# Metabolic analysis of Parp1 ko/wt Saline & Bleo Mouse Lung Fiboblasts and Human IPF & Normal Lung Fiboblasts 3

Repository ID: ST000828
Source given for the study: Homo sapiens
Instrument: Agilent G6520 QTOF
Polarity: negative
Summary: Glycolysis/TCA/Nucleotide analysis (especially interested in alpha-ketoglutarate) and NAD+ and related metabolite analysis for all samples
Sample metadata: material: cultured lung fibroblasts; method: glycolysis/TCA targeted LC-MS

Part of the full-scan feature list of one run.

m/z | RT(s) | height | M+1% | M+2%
253.213 | 752 | 6.9e2 | - | -
150.885 | 752 | 6.3e2 | - | -
279.233 | 752 | 5.6e2 | - | -
312.905 | 753 | 7.4e2 | - | -
728.993 | 757 | 5.5e2 | - | -
999.017 | 757 | 4.9e2 | - | -
129.088 | 757 | 4.6e2 | - | -
142.020 | 758 | 9.5e2 | - | -
263.050 | 758 | 7.8e2 | - | -
171.100 | 758 | 7.2e2 | - | -
223.020 | 759 | 9.3e2 | - | -
271.157 | 760 | 4.6e2 | - | -
305.022 | 762 | 7.4e2 | - | -
118.968 | 763 | 6.8e2 | - | -
235.179 | 763 | 6.0e2 | - | -
982.405 | 763 | 5.2e2 | - | -
298.998 | 764 | 7.1e2 | - | -
181.008 | 766 | 5.7e2 | - | -
174.955 | 766 | 5.1e2 | - | -
279.230 | 766 | 4.8e2 | - | -
115.075 | 767 | 9.9e2 | - | -
121.032 | 767 | 9.6e2 | - | -
305.018 | 767 | 6.2e2 | - | -
94.924 | 767 | 6.1e2 | - | -
330.914 | 768 | 9.1e2 | - | -
194.908 | 769 | 6.8e2 | - | -
174.991 | 769 | 5.9e2 | - | -
235.182 | 769 | 5.9e2 | - | -
339.029 | 769 | 4.5e2 | - | -
959.973 | 770 | 1.0e3 | - | -
152.938 | 770 | 9.9e2 | - | -
263.055 | 770 | 5.9e2 | - | -
192.958 | 770 | 5.6e2 | - | -
983.750 | 770 | 4.9e2 | - | -
92.928 | 771 | 9.5e2 | - | -
136.934 | 771 | 6.4e2 | - | -
192.069 | 772 | 5.1e2 | - | -
174.952 | 773 | 6.9e2 | - | -
693.969 | 773 | 5.1e2 | - | -
177.042 | 773 | 4.7e2 | - | -
199.167 | 773 | 4.5e2 | - | -
199.805 | 774 | 5.3e2 | - | -
118.970 | 774 | 5.0e2 | - | -
299.003 | 775 | 8.1e2 | - | -
305.023 | 775 | 6.5e2 | - | -
336.897 | 775 | 5.0e2 | - | -
171.135 | 777 | 9.6e2 | - | -
882.017 | 778 | 5.2e2 | - | -
269.245 | 778 | 5.0e2 | - | -
171.101 | 781 | 5.4e2 | - | -
195.030 | 781 | 4.8e2 | - | -
417.071 | 781 | 4.8e2 | - | -
194.906 | 783 | 7.6e2 | - | -
116.071 | 783 | 6.1e2 | - | -
968.987 | 783 | 4.6e2 | - | -
312.909 | 784 | 8.6e2 | - | -
195.809 | 786 | 8.9e2 | - | -
249.972 | 786 | 4.8e2 | - | -
581.955 | 787 | 5.2e2 | - | -
208.072 | 788 | 5.9e2 | - | -
288.906 | 789 | 9.8e2 | - | -
1034.990 | 789 | 5.2e2 | - | -
177.036 | 790 | 5.1e2 | - | -
234.923 | 790 | 4.6e2 | - | -
195.811 | 791 | 6.4e2 | - | -
187.095 | 791 | 4.6e2 | - | -
253.218 | 792 | 5.8e2 | - | -
235.182 | 792 | 7.6e2 | - | -
1007.980 | 792 | 4.5e2 | - | -
882.022 | 794 | 6.2e2 | - | -
939.998 | 794 | 5.1e2 | - | -
181.009 | 794 | 4.9e2 | - | -
994.021 | 794 | 4.5e2 | - | -
208.071 | 795 | 7.0e2 | - | -
269.244 | 795 | 5.6e2 | - | -
136.890 | 796 | 8.7e2 | - | -
174.956 | 796 | 6.9e2 | - | -
969.005 | 796 | 5.2e2 | - | -
250.037 | 796 | 4.8e2 | - | -
171.101 | 796 | 4.6e2 | - | -
381.005 | 796 | 4.5e2 | - | -
209.934 | 797 | 7.3e2 | - | -
193.053 | 799 | 1.0e3 | - | -
325.016 | 799 | 7.0e2 | - | -
250.983 | 799 | 5.4e2 | - | -
882.030 | 799 | 4.7e2 | - | -
470.251 | 799 | 4.6e2 | - | -
253.215 | 800 | 7.4e2 | - | -
305.017 | 800 | 6.4e2 | - | -
195.808 | 800 | 6.2e2 | - | -
693.969 | 800 | 5.1e2 | - | -
271.087 | 800 | 5.0e2 | - | -
234.920 | 800 | 4.8e2 | - | -
581.957 | 801 | 8.0e2 | - | -
1005.965 | 801 | 6.8e2 | - | -
728.993 | 801 | 6.3e2 | - | -
173.956 | 802 | 6.3e2 | - | -
330.914 | 802 | 5.8e2 | - | -
130.087 | 803 | 7.9e2 | - | -
121.029 | 804 | 8.4e2 | - | -
235.178 | 804 | 7.5e2 | - | -
312.905 | 805 | 8.2e2 | - | -
209.933 | 806 | 9.2e2 | - | -
129.091 | 806 | 6.0e2 | - | -
209.067 | 806 | 5.4e2 | - | -
470.258 | 806 | 4.9e2 | - | -
248.042 | 808 | 9.8e2 | - | -
305.022 | 808 | 5.7e2 | - | -
279.234 | 808 | 4.5e2 | - | -
209.937 | 810 | 6.6e2 | - | -
118.969 | 810 | 5.1e2 | - | -
171.098 | 810 | 4.4e2 | - | -
227.204 | 811 | 7.0e2 | - | -
192.955 | 811 | 5.5e2 | - | -
211.929 | 812 | 5.9e2 | - | -
312.910 | 812 | 5.9e2 | - | -
234.924 | 812 | 4.8e2 | - | -
130.085 | 813 | 5.6e2 | - | -
171.137 | 814 | 1.0e3 | - | -
487.284 | 814 | 6.0e2 | - | -
271.084 | 814 | 4.6e2 | - | -
250.984 | 815 | 5.2e2 | - | -
235.179 | 816 | 9.0e2 | - | -
305.017 | 816 | 7.7e2 | - | -
233.922 | 816 | 4.7e2 | - | -
176.044 | 817 | 8.0e2 | - | -
208.068 | 817 | 4.6e2 | - | -
195.812 | 818 | 7.8e2 | - | -
345.090 | 818 | 5.7e2 | - | -
1007.992 | 819 | 5.7e2 | - | -
227.197 | 819 | 5.4e2 | - | -
223.019 | 820 | 5.4e2 | - | -
983.349 | 821 | 5.7e2 | - | -
327.015 | 821 | 4.4e2 | - | -
299.001 | 822 | 8.3e2 | - | -
332.916 | 822 | 5.9e2 | - | -
249.975 | 823 | 4.7e2 | - | -
316.062 | 823 | 4.6e2 | - | -
199.168 | 824 | 4.7e2 | - | -
143.107 | 825 | 1.0e3 | - | -
330.917 | 825 | 8.6e2 | - | -
197.807 | 825 | 8.0e2 | - | -
332.911 | 826 | 4.6e2 | - | -
325.013 | 827 | 8.1e2 | - | -
339.033 | 827 | 5.4e2 | - | -
271.157 | 827 | 5.2e2 | - | -
233.922 | 828 | 5.4e2 | - | -
271.152 | 828 | 5.0e2 | - | -
121.032 | 829 | 8.6e2 | - | -
208.070 | 829 | 6.6e2 | - | -
136.935 | 829 | 4.9e2 | - | -
996.284 | 830 | 7.4e2 | - | -
1063.021 | 830 | 7.3e2 | - | -
312.906 | 830 | 7.3e2 | - | -
940.001 | 830 | 4.9e2 | - | -
1176.226 | 831 | 7.2e2 | - | -
173.956 | 832 | 6.0e2 | - | -
909.058 | 832 | 4.9e2 | - | -
241.218 | 833 | 9.0e2 | - | -
194.905 | 833 | 6.7e2 | - | -
136.891 | 833 | 5.9e2 | - | -
176.985 | 834 | 9.1e2 | - | -
269.246 | 834 | 7.1e2 | - | -
201.033 | 834 | 6.4e2 | - | -
257.925 | 834 | 4.8e2 | - | -
209.934 | 836 | 6.9e2 | - | -
856.973 | 837 | 8.3e2 | - | -
293.173 | 837 | 4.9e2 | - | -
116.073 | 838 | 5.8e2 | - | -
1007.992 | 838 | 4.5e2 | - | -
250.976 | 839 | 5.8e2 | - | -
312.904 | 840 | 7.1e2 | - | -
209.066 | 840 | 5.0e2 | - | -
983.996 | 841 | 9.8e2 | - | -
470.257 | 842 | 5.8e2 | - | -
116.973 | 843 | 9.0e2 | - | -
209.931 | 843 | 6.4e2 | - | -
983.223 | 843 | 5.4e2 | - | -
116.070 | 843 | 5.4e2 | - | -
208.070 | 844 | 6.7e2 | - | -
279.231 | 844 | 5.4e2 | - | -
276.050 | 844 | 4.9e2 | - | -
1007.978 | 845 | 5.9e2 | - | -
223.017 | 845 | 5.3e2 | - | -
581.956 | 846 | 8.0e2 | - | -
171.131 | 846 | 7.6e2 | - | -
263.051 | 846 | 6.3e2 | - | -
142.022 | 846 | 4.9e2 | - | -
199.802 | 847 | 5.3e2 | - | -
209.934 | 848 | 7.2e2 | - | -
193.051 | 848 | 7.1e2 | - | -
470.251 | 848 | 6.4e2 | - | -
176.046 | 848 | 5.7e2 | - | -
130.086 | 851 | 7.3e2 | - | -
709.940 | 851 | 6.7e2 | - | -
129.091 | 851 | 5.6e2 | - | -
257.926 | 851 | 4.9e2 | - | -
195.028 | 851 | 4.8e2 | - | -
199.173 | 852 | 5.7e2 | - | -
176.042 | 852 | 5.5e2 | - | -
